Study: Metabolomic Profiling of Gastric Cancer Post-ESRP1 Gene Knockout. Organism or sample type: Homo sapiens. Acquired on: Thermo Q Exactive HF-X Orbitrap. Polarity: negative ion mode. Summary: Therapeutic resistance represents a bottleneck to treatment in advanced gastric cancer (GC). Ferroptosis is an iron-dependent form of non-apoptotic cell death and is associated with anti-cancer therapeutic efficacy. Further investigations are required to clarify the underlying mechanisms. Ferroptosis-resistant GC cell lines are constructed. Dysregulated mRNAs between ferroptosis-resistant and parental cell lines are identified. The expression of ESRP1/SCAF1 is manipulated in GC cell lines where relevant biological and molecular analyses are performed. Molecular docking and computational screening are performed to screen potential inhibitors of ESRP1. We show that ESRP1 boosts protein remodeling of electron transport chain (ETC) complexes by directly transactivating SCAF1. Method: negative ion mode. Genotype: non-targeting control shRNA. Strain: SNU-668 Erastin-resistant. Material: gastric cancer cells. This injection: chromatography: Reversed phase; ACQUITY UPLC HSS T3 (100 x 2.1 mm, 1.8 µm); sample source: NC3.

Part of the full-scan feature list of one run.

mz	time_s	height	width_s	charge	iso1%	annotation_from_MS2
190.9278	1	6.5e7	1	-	-
336.8585	1	2.5e7	1	1	10
146.9377	1	2.2e7	1	1	2
308.8637	1	2.0e7	1	-	-
326.8297	1	1.4e7	1	-	-
298.8348	1	1.0e7	1	-	-
316.8008	1	7.1e6	1	-	-
328.8265	1	4.5e6	1	-	-
188.9325	1	4.5e6	1	-	-
318.7977	1	4.1e6	1	-	-
123.9454	1	6.1e6	1	-	-
103.9192	1	4.5e6	1	-	-
160.8412	2	2.5e7	2	1	3
164.8353	2	7.8e6	2	1	3
91.0026	4	4.0e7	2	-	-
116.9275	4	3.6e7	2	-	-
205.8391	4	1.2e7	22	-	-
207.8362	4	1.2e7	23	-	-
209.8332	4	4.0e6	22	-	-
197.8074	5	3.8e7	22	-	-
195.8103	5	2.9e7	22	-	-
199.8044	5	1.8e7	22	-	-
148.9488	5	5.3e6	4	-	-
91.0025	6	3.8e7	1	-	-
117.9276	6	7.3e6	7	1	9
115.9196	6	5.3e6	7	1	13
116.9274	7	5.8e7	3	-	-
158.9777	9	9.9e6	11	-	-
148.9488	10	5.5e6	11	-	-
91.0026	11	3.7e7	2	-	-
91.0026	13	3.7e7	1	-	-
89.0233	13	1.5e7	5	-	-
158.9777	14	8.8e6	2	-	-
96.9590	15	6.5e6	14	-	-
96.9590	16	6.6e6	9	-	-
91.0026	16	3.6e7	2	-	-
91.0026	17	4.0e7	2	-	-
89.0233	18	1.5e7	3	-	-
91.0026	19	3.2e7	1	-	-
89.0233	20	1.5e7	1	-	-
91.0026	20	3.6e7	2	-	-
89.0233	22	1.4e7	2	-	-
91.0025	23	3.7e7	2	-	-
138.9200	23	4.2e6	3	1	13
148.9489	24	1.5e7	2	1	2
262.9299	24	6.8e6	2	1	27
91.0026	24	4.0e7	2	-	-
158.9777	24	3.8e7	3	1	2
272.9588	24	1.2e7	2	1	27
130.9826	25	5.1e6	3	1	3
159.9783	25	4.4e6	3	1	16
226.9656	25	1.6e7	2	1	12
294.9532	25	1.1e7	1	1	14
362.9406	25	1.1e7	1	1	17
248.9603	25	2.0e7	1	1	5
316.9477	25	1.4e7	1	1	6
180.9724	25	1.2e7	1	1	3
384.9350	25	6.1e6	1	1	6
112.9846	25	9.6e7	1	1	2
332.9217	25	5.6e6	1	-	-
264.9344	25	5.0e6	1	1	5
213.0852	25	4.9e6	2	1	9
254.9263	26	1.2e7	2	1	3
232.9442	26	9.0e6	1	1	3
322.9136	26	7.4e6	1	-	-
128.9586	26	7.0e6	3	1	3
270.9004	26	4.8e6	1	-	-
164.9563	26	3.4e7	2	1	1
289.0330	26	8.9e6	2	1	10
96.9686	26	1.1e8	3	-	-
244.8975	26	6.4e6	2	-	-
92.9269	26	6.5e7	1	-	-
102.9558	26	4.3e7	2	1	1
145.0974	26	4.5e6	4	1	7
222.9153	26	4.5e6	2	-	-
94.9240	27	7.2e7	2	-	-
172.0220	27	9.7e6	1	-	-
118.9298	27	8.2e6	2	-	-
222.0493	27	4.4e6	2	-	-
234.8685	27	4.2e6	3	-	-
154.0614	27	5.0e7	2	1	7
104.0343	27	2.4e7	2	1	4	C3H6NO3-
108.9009	27	2.0e7	2	-	-
110.8979	27	1.3e7	7	-	-
161.9932	27	6.1e6	2	-	-
152.8828	27	5.2e6	8	-	-
131.0453	28	4.5e7	3	1	5
150.8858	28	5.2e6	8	-	-
146.0450	28	1.1e8	2	1	6	C5H8NO4-
132.0293	28	5.6e7	3	1	5
145.0610	28	2.8e7	3	1	6
168.0423	28	2.2e7	9	1	4
118.0499	28	1.6e7	3	1	3
215.0323	28	1.6e7	3	1	7
218.0350	28	1.4e7	9	1	7
217.0480	28	9.9e6	2	-	-
82.9708	28	9.5e6	3	-	-
195.0504	28	8.9e6	2	-	-
242.0796	28	7.7e6	2	1	9	C7H17NO6P-
170.9014	28	6.4e6	11	-	-
161.0560	28	6.3e6	2	-	-
88.0393	28	4.7e6	10	-	-
292.0722	28	4.1e6	2	-	-
96.9685	29	1.3e8	2	-	-
174.0877	29	8.6e7	2	1	7
131.0816	29	8.3e7	2	1	5	C5H11N2O2-
80.9738	29	2.4e7	10	-	-
210.0646	29	1.8e7	2	1	6	C6H13N3O3 [M+Cl]-
134.8937	29	1.6e7	2	-	-
245.0431	29	1.6e7	3	1	8
160.8411	29	8.1e6	2	-	-
162.8382	29	7.2e6	2	-	-
377.0851	29	6.8e6	4	-	-
204.0039	29	6.1e6	3	-	-
232.0467	29	5.2e6	2	-	-	C6H12ClN3NaO3-
136.8907	29	5.2e6	2	-	-
170.8324	29	4.4e6	3	-	-
197.8074	29	4.3e6	4	-	-
606.0734	29	1.8e7	2	1	20
628.0552	29	5.2e6	2	1	20
82.9708	30	1.0e7	9	-	-
308.0985	30	7.8e6	3	1	16
175.0716	30	4.4e6	2	-	-
256.0592	30	3.2e7	3	1	9
185.0215	30	5.6e6	2	-	-
323.0283	31	2.7e7	2	1	11
362.0504	31	8.8e6	2	1	9
346.0555	31	5.7e6	2	-	-	C10H13N5O7P-
155.0089	31	4.7e6	4	-	-
267.0734	32	1.6e7	3	1	11
243.0620	32	1.6e7	5	1	12
279.0388	32	7.3e7	5	1	10
91.0026	32	2.1e7	2	-	-
111.0189	32	1.2e7	7	-	-
96.9685	33	1.4e8	3	-	-
92.9269	33	6.9e7	5	-	-
151.0253	33	4.5e7	6	1	6
133.0133	33	1.3e8	5	1	5
154.9274	33	4.0e7	11	-	-
156.9244	33	1.3e7	11	-	-
212.8864	33	5.7e6	10	-	-
128.0343	34	1.9e7	5	1	7	C5H6NO3-
115.0026	34	8.6e6	5	1	5
274.8870	34	5.4e6	7	-	-
214.8834	34	4.0e6	10	-	-
89.0233	35	2.4e8	3	-	-
174.0400	35	3.3e7	5	1	7
134.8937	35	1.0e7	5	-	-
87.0076	35	6.8e6	6	-	-
96.9685	35	1.5e8	5	-	-
135.0303	35	5.1e7	7	-	-
78.9579	35	4.0e7	11	-	-
306.0763	35	2.6e7	3	1	12
216.9279	35	1.5e7	6	-	-
194.9459	35	1.4e7	5	-	-
171.0071	35	6.0e6	7	-	-
328.0581	35	5.6e6	3	1	12
280.0352	35	4.8e6	5	-	-
176.9352	36	4.9e6	5	-	-
89.0233	36	4.6e8	3	-	-
125.0001	36	1.3e7	3	1	4
146.9821	36	9.1e6	4	-	-
187.0006	36	7.0e6	13	-	-
606.0733	37	1.9e7	10	-	-
80.9738	37	1.2e7	6	-	-
96.9590	37	9.7e6	3	-	-
160.8411	38	6.8e6	10	1	4
197.8073	38	9.6e6	6	-	-
195.8102	38	7.3e6	6	-	-
199.8044	38	4.7e6	6	-	-
565.0466	38	4.1e6	10	-	-	Uridine diphosphate glucose, C15H24N2O17P2 [M-H]-
607.0767	38	4.0e6	10	1	30
323.0282	40	2.4e7	5	1	12
91.0025	42	3.0e7	10	-	-
96.9590	42	8.9e6	8	-	-
89.0397	42	5.9e6	5	-	-
116.9275	43	5.0e6	13	-	-
89.0075	43	7.4e6	6	-	-
579.0259	44	6.0e6	13	1	19	Uridine 5'-diphosphoglucuronic acid, C15H22N2O18P2 [M-H]-
346.0553	44	1.2e7	2	1	11	C10H13N5O7P-
111.0189	45	1.1e7	2	-	-
94.9239	45	7.5e6	2	-	-
208.9827	45	4.2e6	16	-	-
89.0233	45	6.2e8	3	1	4
174.0400	45	2.8e7	4	1	7
362.0504	45	2.2e7	3	1	11
125.0000	45	5.5e6	4	-	-
187.0412	45	1.2e7	10	1	8
306.0763	46	3.4e7	5	1	12
146.9821	46	1.6e7	14	1	4
201.0374	46	8.0e6	10	1	8
328.0581	46	7.4e6	5	1	12
91.0026	48	3.7e7	7	-	-
89.0234	49	1.9e8	2	-	-
94.9240	49	1.0e7	7	-	-
540.0528	49	5.9e6	9	-	-
135.0303	50	7.2e7	6	-	-	C5H3N4O-
117.0183	50	8.1e6	3	-	-
116.9275	52	4.1e6	2	-	-
135.0302	53	9.9e7	4	1	6	C5H3N4O-
128.0343	53	1.3e7	8	1	6	C5H6NO3-
171.0071	53	7.2e6	10	-	-	C5H4ClN4O-
94.9240	53	1.0e7	2	-	-
89.0233	55	8.1e7	4	-	-
151.0253	55	5.3e7	6	-	-
102.9557	56	4.4e6	4	-	-
94.9240	56	1.1e7	4	-	-
112.9845	57	4.6e6	2	-	-
151.0252	57	6.0e7	1	-	-
112.9846	57	4.8e6	4	1	2
89.0233	58	6.5e7	5	-	-
92.9269	58	1.5e7	19	-	-
91.0026	58	3.6e7	14	-	-
151.0252	59	7.7e7	4	1	6
80.9738	59	4.0e6	2	-	-
94.9240	60	9.8e6	6	-	-
130.0863	60	4.8e6	7	-	-
96.9685	61	5.1e7	8	-	-
279.0389	61	5.1e7	6	1	10
117.0183	61	2.3e7	12	1	5
243.0620	61	1.6e7	8	1	10
78.9579	61	1.2e7	15	-	-
80.9738	62	4.4e6	3	-	-
342.0438	62	4.1e6	5	1	10	C11H13NNaO10-
96.9685	63	5.5e7	2	-	-
89.0233	63	5.4e7	2	-	-
320.0620	63	1.0e7	5	1	13	C11H14NO10-
80.9737	63	4.7e6	2	-	-
134.8937	64	5.0e6	7	-	-
96.9685	64	5.5e7	1	-	-
89.0233	64	5.4e7	3	-	-
180.0659	64	8.6e6	10	1	12
130.0863	64	6.4e6	4	-	-
132.9453	64	5.7e6	6	-	-
96.9685	65	5.1e7	3	-	-
130.0500	66	6.5e6	6	1	6
80.9738	66	4.4e6	5	-	-
130.0863	66	6.2e6	2	-	-
160.8411	67	5.6e6	8	1	3
91.0025	68	3.4e7	2	-	-
92.9269	68	1.5e7	3	-	-
94.9240	68	1.0e7	16	-	-
130.0863	68	6.8e6	2	-	-
96.9590	68	5.9e6	22	-	-
130.0863	71	7.6e6	8	1	7
89.0233	72	5.4e7	10	1	4
91.0025	72	3.4e7	3	-	-
112.9846	73	6.6e6	14	-	-
146.9821	74	4.4e6	14	-	-
96.9685	75	3.3e7	1	-	-
89.0234	75	4.6e7	1	1	4
102.9557	75	5.8e6	17	-	-
96.9685	76	3.6e7	1	-	-
91.0025	76	3.6e7	2	-	-
89.0233	77	4.6e7	5	-	-
91.0025	78	3.1e7	1	-	-
96.9685	79	4.0e7	3	-	-
92.9269	79	1.5e7	11	-	-
267.0734	81	1.2e8	2	1	10
303.0500	81	1.9e7	2	1	11
346.0554	81	9.3e6	2	1	10	3'-AMP, C10H14N5O7P [M-H]-
362.0504	81	7.5e6	2	1	11
325.0318	81	6.4e6	2	1	11	C10H11ClN4NaO5-
365.0499	81	4.2e6	2	1	12
78.9580	82	9.0e6	23	-	-
160.8411	82	5.1e6	23	1	5
91.0026	83	3.5e7	4	-	-
197.8073	83	3.9e6	9	-	-
96.9685	84	3.9e7	2	-	-
91.0026	85	3.5e7	2	-	-
92.9270	85	1.2e7	1	-	-
89.0234	86	4.1e7	2	-	-
94.9240	87	9.0e6	14	-	-
96.9685	88	3.4e7	4	-	-
102.9558	88	5.3e6	8	-	-
91.0026	88	3.5e7	3	-	-
89.0233	90	4.5e7	5	-	-
102.9559	90	5.0e6	2	-	-
91.0026	91	3.5e7	2	-	-
91.0025	92	3.6e7	3	-	-
96.9590	93	5.6e6	3	-	-
92.9269	94	9.6e6	21	-	-
89.0233	95	4.9e7	8	1	4
283.0683	97	4.4e6	8	1	11
91.0025	98	3.7e7	5	-	-
96.9685	100	2.3e7	4	-	-
89.0233	101	4.6e7	4	-	-
91.0026	101	3.7e7	7	-	-
169.1023	102	1.2e7	8	1	11
164.0710	105	2.8e7	9	1	10
89.0233	105	4.0e7	4	1	3
96.9685	106	2.0e7	3	-	-
89.0233	108	3.7e7	3	-	-
112.9846	108	6.7e6	32	-	-
91.0026	109	3.7e7	3	-	-
94.9240	110	4.5e6	1	-	-
89.0233	110	3.7e7	3	-	-
96.9685	111	2.3e7	1	-	-
91.0025	112	3.7e7	1	-	-
162.8382	112	5.9e6	69	-	-
96.9685	113	2.4e7	2	-	-
96.9685	114	2.4e7	1	-	-
91.0025	115	3.6e7	1	-	-
89.0233	115	4.0e7	1	-	-
96.9685	115	2.5e7	1	-	-
96.9685	117	2.5e7	1	-	-
91.0025	117	3.8e7	2	-	-
89.0233	117	3.9e7	3	1	4
91.0025	118	3.9e7	4	-	-
96.9685	118	2.5e7	3	-	-
96.9590	118	6.5e6	47	-	-
78.9579	118	5.7e6	19	-	-
89.0233	119	4.0e7	3	-	-
116.9275	122	4.5e6	75	-	-
96.9685	122	2.2e7	6	-	-
197.8074	122	2.0e7	79	-	-
195.8103	122	1.6e7	79	-	-
91.0025	123	3.6e7	2	-	-
89.0233	124	4.4e7	4	-	-
91.0025	125	3.6e7	1	-	-
91.0025	126	3.5e7	1	-	-
89.0233	126	4.4e7	5	1	0
199.8044	126	9.7e6	79	-	-
91.0025	128	3.7e7	1	-	-
89.0233	128	4.1e7	1	1	4
91.0025	129	3.7e7	2	-	-
91.0025	131	3.5e7	1	-	-
89.0234	131	4.0e7	1	-	-
91.0025	134	3.6e7	4	-	-
116.9275	134	4.4e6	18	-	-
96.9685	135	8.2e6	6	-	-
89.0233	136	4.0e7	4	-	-
89.0233	138	3.8e7	3	-	-
91.0026	139	3.7e7	5	-	-
91.0026	140	3.6e7	1	-	-
96.9685	141	5.6e6	1	-	-
96.9590	143	5.3e6	6	-	-
91.0026	145	3.8e7	3	-	-
96.9590	147	5.1e6	2	-	-
91.0026	147	3.6e7	3	-	-
89.0233	149	3.5e7	4	-	-
96.9590	150	4.9e6	48	-	-
89.0233	151	3.3e7	2	-	-
89.0233	153	3.2e7	1	-	-
89.0233	155	3.2e7	2	-	-
91.0026	156	3.8e7	7	-	-
89.0233	156	3.2e7	2	-	-
89.0233	158	3.2e7	1	-	-
91.0026	158	3.7e7	2	-	-
112.9845	160	4.0e6	47	1	3
89.0233	161	3.1e7	5	1	4
91.0026	164	3.6e7	1	-	-
89.0233	167	2.8e7	3	-	-
89.0233	170	2.7e7	2	-	-
218.1029	170	1.1e7	6	1	10	pantothenic acid, C9H17NO5 [M-H]-
245.1140	170	4.3e6	7	-	-	C10H17N2O5-
89.0233	171	2.8e7	2	-	-
91.0026	173	3.9e7	1	-	-
89.0233	175	2.7e7	2	-	-
91.0026	175	3.6e7	2	-	-
89.0233	180	2.7e7	2	-	-
91.0026	180	3.4e7	1	-	-
89.0233	181	2.7e7	2	-	-
205.8391	184	4.2e6	79	-	-
91.0026	185	4.0e7	7	-	-
89.0233	185	2.7e7	2	-	-
89.0233	187	2.8e7	2	-	-
207.8361	188	4.0e6	80	-	-
89.0233	188	2.9e7	1	-	-
158.9777	188	1.0e7	52	-	-
91.0026	190	3.7e7	1	-	-
148.9488	190	5.9e6	34	1	2
89.0233	192	2.8e7	3	-	-
91.0026	193	4.0e7	3	-	-
203.0821	193	2.7e7	3	1	12
89.0233	194	2.5e7	2	-	-
91.0026	194	4.0e7	1	-	-
116.9275	195	4.4e6	112	-	-
91.0025	196	4.5e7	5	-	-
266.0200	196	5.0e6	5	1	13
198.0321	197	1.7e8	4	1	10	C9H9ClNO2-
190.0537	197	4.0e7	4	1	8	N-acetyl-dl-methionine, C7H13NO3S [M-H]-
181.0054	197	5.6e6	4	1	11
312.0128	198	4.1e6	11	-	-
91.0025	199	4.4e7	5	-	-
89.0233	204	2.1e7	1	-	-
91.0025	205	4.1e7	2	-	-
91.0025	206	4.1e7	1	-	-
91.0025	207	3.9e7	1	-	-
89.0233	207	2.1e7	2	-	-
91.0025	208	4.4e7	2	-	-
89.0233	208	2.1e7	1	-	-
162.8382	208	1.1e7	16	-	-
91.0025	210	4.1e7	1	-	-
89.0233	211	2.1e7	1	-	-
91.0025	211	4.2e7	1	-	-
89.0233	212	2.0e7	1	-	-
91.0025	212	4.0e7	1	-	-
91.0026	215	4.2e7	2	-	-
91.0025	216	4.0e7	1	-	-
